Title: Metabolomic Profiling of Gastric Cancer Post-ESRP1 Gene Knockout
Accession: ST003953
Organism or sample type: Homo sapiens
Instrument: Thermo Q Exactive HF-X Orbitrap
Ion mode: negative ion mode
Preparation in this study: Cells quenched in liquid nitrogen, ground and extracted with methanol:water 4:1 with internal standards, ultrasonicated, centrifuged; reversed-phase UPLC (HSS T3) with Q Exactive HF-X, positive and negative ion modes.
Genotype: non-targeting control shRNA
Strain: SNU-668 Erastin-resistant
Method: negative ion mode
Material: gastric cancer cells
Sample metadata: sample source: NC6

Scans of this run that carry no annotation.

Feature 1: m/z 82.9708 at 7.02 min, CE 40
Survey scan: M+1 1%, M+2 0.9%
59.2666	100
78.1515	95
80.0877	78

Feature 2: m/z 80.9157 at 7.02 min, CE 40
80.8934	1
80.9157	100
80.9387	1

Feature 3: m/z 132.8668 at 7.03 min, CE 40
99.9245	16
100.9326	18
101.9329	2
115.9195	100
116.9196	13
117.9188	2
132.8668	33

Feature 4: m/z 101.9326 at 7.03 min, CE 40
61.9872	6
74.9613	7
101.9338	100

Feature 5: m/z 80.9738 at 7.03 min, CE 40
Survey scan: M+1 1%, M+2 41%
80.9157	100
80.9386	1

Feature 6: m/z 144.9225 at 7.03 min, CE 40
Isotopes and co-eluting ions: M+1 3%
61.9873	100
100.9330	2
115.9194	2

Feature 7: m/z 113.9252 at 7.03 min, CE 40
97.9301	9
99.9247	100
113.9252	34

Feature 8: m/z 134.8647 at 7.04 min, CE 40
61.9872	36
99.9247	100
134.8681	61

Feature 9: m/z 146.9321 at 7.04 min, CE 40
61.9873	100

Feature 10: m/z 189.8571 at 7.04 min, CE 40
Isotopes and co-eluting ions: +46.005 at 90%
61.9873	28
115.9193	4
132.9229	6
143.8645	100
145.8620	17
161.8745	13
189.8571	12

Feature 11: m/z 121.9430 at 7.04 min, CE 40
61.9872	100
121.9430	4

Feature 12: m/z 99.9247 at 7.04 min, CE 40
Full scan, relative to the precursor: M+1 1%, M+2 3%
83.9293	1
99.9246	100

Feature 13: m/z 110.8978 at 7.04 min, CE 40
68.9943	51
77.0876	17
110.8975	100

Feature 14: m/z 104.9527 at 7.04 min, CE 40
52.6780	100
93.1407	93

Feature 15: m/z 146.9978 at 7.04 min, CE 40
61.9872	100

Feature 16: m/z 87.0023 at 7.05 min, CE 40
85.2979	2
87.0022	100

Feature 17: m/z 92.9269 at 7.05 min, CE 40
70.8851	1
92.9269	100

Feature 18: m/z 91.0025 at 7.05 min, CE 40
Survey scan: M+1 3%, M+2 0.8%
61.4021	100

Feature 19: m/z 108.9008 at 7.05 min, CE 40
100.6541	15
108.9012	100

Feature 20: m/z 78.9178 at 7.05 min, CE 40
78.9178	100
78.9395	1

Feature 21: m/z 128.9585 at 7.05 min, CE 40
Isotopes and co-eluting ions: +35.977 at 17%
61.9873	100
77.8872	2
80.0922	3
98.9381	6
113.9250	23

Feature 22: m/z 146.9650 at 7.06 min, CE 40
61.9872	100

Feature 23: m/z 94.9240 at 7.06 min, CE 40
78.9580	3
94.9240	100

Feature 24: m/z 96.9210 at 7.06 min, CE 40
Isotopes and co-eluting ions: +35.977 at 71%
58.0535	5
78.9576	20
96.9211	100

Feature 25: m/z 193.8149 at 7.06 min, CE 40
158.8457	10
160.8412	100
160.8630	3
193.8149	4

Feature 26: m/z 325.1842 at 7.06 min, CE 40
61.9874	11
92.9272	22
94.9243	4
119.9461	12
121.9439	2
146.9659	4
183.0114	39
183.0450	4
184.0175	6
325.1845	100

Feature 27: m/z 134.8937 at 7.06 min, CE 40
61.9873	1
99.9247	5
134.8938	100

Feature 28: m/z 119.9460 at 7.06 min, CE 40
61.9872	100
119.9460	3

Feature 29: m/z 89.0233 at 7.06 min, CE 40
50.4684	2
68.1255	3
79.4311	2
89.0232	100

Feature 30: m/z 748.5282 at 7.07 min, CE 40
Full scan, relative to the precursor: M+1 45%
56.9735	8
61.9874	15
78.9582	42
140.0119	16
303.0867	18
303.2337	71
304.2377	11
329.2502	100
330.2541	18
748.5348	64

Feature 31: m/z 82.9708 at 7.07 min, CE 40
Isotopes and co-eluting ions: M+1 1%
82.9529	100

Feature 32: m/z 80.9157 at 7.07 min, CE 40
80.8929	1
80.9158	100
80.9380	1

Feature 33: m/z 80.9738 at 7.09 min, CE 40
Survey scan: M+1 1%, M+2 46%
80.9157	100
80.9377	1

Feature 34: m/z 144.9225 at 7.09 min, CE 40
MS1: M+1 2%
61.9873	100

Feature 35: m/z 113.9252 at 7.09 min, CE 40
97.9302	10
99.9247	100
113.9252	32

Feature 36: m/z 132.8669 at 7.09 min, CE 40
97.9305	3
99.9247	22
100.9328	16
101.9333	2
115.9196	100
116.9195	14
132.8669	30

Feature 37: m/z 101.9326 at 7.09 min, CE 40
61.9873	8
101.9340	100

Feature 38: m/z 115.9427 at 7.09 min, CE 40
99.9247	100
100.9248	10

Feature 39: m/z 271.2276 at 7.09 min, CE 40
61.9875	8
92.9269	41
94.9240	100
96.9211	27
152.8823	21
154.8800	12
212.8373	10
225.2225	40
226.2218	7
271.2279	76

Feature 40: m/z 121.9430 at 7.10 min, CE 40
61.9873	100
63.9916	3
121.9431	5

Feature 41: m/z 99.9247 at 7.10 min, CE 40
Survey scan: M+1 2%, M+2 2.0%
83.9303	1
99.9246	100

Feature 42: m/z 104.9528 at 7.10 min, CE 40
72.0599	100
91.4928	89

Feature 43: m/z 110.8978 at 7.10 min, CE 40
68.9948	62
80.0584	21
110.8975	100

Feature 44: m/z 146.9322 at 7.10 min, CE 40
61.9873	100

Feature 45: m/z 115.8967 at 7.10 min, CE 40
99.9247	100
100.9248	10

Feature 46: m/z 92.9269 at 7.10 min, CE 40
92.9056	1
92.9269	100
93.0076	1

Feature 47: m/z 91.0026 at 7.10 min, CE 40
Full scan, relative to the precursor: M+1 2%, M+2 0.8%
86.7890	100

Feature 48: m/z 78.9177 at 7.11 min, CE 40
78.9178	100

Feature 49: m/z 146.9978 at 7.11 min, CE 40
61.9873	100

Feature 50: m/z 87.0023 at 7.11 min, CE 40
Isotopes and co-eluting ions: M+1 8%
50.8563	1
59.7592	2
59.8893	2
84.4050	2
87.0023	100

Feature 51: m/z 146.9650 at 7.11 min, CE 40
61.9873	100

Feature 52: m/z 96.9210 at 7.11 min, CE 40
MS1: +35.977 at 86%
78.9587	12
96.9211	100

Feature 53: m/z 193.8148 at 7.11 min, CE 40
158.8458	10
160.8413	100
193.8151	4

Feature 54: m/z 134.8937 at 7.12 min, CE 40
61.9872	1
99.9247	4
134.8937	100

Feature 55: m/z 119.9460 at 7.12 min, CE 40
61.9872	100
119.9463	3

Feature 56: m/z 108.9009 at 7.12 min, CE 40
51.1817	14
66.9238	15
72.3598	15
75.5669	13
85.6555	13
108.9010	100

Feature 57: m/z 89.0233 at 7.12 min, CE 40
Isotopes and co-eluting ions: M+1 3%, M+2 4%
83.4031	3
89.0233	100

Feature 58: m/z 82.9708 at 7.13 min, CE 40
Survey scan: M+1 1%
56.7820	97
60.8510	100
77.2914	87
79.8188	89

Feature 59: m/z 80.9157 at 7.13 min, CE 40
80.9157	100
80.9388	1

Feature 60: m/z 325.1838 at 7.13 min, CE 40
61.9871	16
92.9269	28
94.9234	4
119.9454	17
121.9428	5
146.9652	5
150.8853	5
183.0117	40
184.0182	8
325.1845	100
